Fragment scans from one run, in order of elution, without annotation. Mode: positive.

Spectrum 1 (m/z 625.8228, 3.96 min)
strong (>30%): 622.0297 623.0322
medium (5-30%): 158.0927 186.0850 540.0052 541.0103 624.0339
weak (<5%): 86.0968 356.1453 393.9729 477.9901

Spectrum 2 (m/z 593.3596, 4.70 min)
strong (>30%): 343.1647 344.1703 591.3167
medium (5-30%): 126.0215 335.2351 336.2382 345.1761 353.2475 460.2508 466.2340 467.2405 468.2466 478.2637 479.2636 554.2469
weak (<5%): 86.0965 285.0729 461.2527 469.2532

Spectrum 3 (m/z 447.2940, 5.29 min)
strong (>30%): 447.2911
medium (5-30%): 81.0734 95.0885 289.2195 445.2781

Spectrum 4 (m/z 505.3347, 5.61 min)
strong (>30%): 505.3344
medium (5-30%): 135.1178 149.1302 159.1158 161.1316 175.1498 355.2668 502.2990 503.3007
weak (<5%): 147.1183 177.1633 185.1317 189.1619 257.1458 373.2696 447.2371 463.2393

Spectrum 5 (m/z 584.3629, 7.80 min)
strong (>30%): 561.3461 562.3522
medium (5-30%): 123.1156 253.2124 261.2245 279.2308 280.2408 513.2971 561.2731 563.3519 579.3603 580.3596
weak (<5%): 531.3044 549.3169

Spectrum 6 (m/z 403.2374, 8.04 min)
strong (>30%): 174.0892 188.1062 202.1211 213.1144 228.1380 373.1914 388.2113 403.2364
medium (5-30%): 173.0829 187.0990 189.1086 198.0912 203.1227 216.1359 229.1405 345.1615 347.1776 359.1741 360.1831 374.1920 387.2078 389.2211

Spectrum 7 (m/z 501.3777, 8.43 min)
strong (>30%): 501.3770

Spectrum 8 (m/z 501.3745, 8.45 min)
strong (>30%): 501.3770
medium (5-30%): 499.3356

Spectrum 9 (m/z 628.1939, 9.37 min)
strong (>30%): 223.0623 285.0085 299.0606 355.0696 356.0693
medium (5-30%): 73.0481 224.0642 225.0419 266.9966 281.0499 286.0092 287.0029 297.0815 300.0612 301.0598 357.0685 359.0271 360.0276 371.1020 372.1007 373.0895 429.0885

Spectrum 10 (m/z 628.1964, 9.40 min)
strong (>30%): 223.0625 225.0424 285.0105 299.0615 355.0702 356.0711 359.0294
medium (5-30%): 73.0482 149.0450 224.0638 266.9987 281.0505 286.0123 297.0807 300.0609 301.0583 357.0676 360.0297 371.1016 372.1017 373.0884 429.0908

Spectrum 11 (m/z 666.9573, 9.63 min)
strong (>30%): 87.0446 203.1289
medium (5-30%): 646.4276 646.9285

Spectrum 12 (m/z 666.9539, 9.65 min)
strong (>30%): 87.0438 117.0923 646.9218
medium (5-30%): 88.0484 646.4189

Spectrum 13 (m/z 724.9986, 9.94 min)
strong (>30%): 87.0453
medium (5-30%): 117.0922 157.1207 203.1251 704.4728

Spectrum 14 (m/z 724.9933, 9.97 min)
strong (>30%): 87.0452
medium (5-30%): 117.0919 203.1284 417.2415 704.4822 704.9712

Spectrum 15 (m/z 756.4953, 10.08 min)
strong (>30%): 756.4951
medium (5-30%): 87.0425 203.1272 417.2425
weak (<5%): 145.0851 184.8857

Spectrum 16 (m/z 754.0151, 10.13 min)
strong (>30%): 87.0450
medium (5-30%): 200.1133 203.1270 733.4868 733.9963

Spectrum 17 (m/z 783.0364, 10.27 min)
strong (>30%): 87.0441 203.1244
medium (5-30%): 200.1193 229.1386 417.2422

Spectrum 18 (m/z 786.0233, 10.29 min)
strong (>30%): 786.0199
medium (5-30%): 87.0442 203.1259 417.2429 783.5329
weak (<5%): 145.0854 175.1341 200.1202 284.8098 319.2095 783.1926

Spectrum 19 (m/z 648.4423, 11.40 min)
strong (>30%): 648.4458
medium (5-30%): 107.9658 117.0900 158.9618 226.9501 563.3656 646.4257
weak (<5%): 331.2079 389.2527 438.2924 525.3524 621.4167

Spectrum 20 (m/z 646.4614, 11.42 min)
strong (>30%): 117.0899 158.9632 226.9471 505.3394 525.3483
medium (5-30%): 157.0999 216.9212 294.9402 389.2500 467.3088

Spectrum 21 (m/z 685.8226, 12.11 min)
strong (>30%): 90.9759 158.9611 216.9204 226.9498 243.9407
medium (5-30%): 215.1442 438.2898 467.3208

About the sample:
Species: Mus musculus
Acquired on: maXis
Preparation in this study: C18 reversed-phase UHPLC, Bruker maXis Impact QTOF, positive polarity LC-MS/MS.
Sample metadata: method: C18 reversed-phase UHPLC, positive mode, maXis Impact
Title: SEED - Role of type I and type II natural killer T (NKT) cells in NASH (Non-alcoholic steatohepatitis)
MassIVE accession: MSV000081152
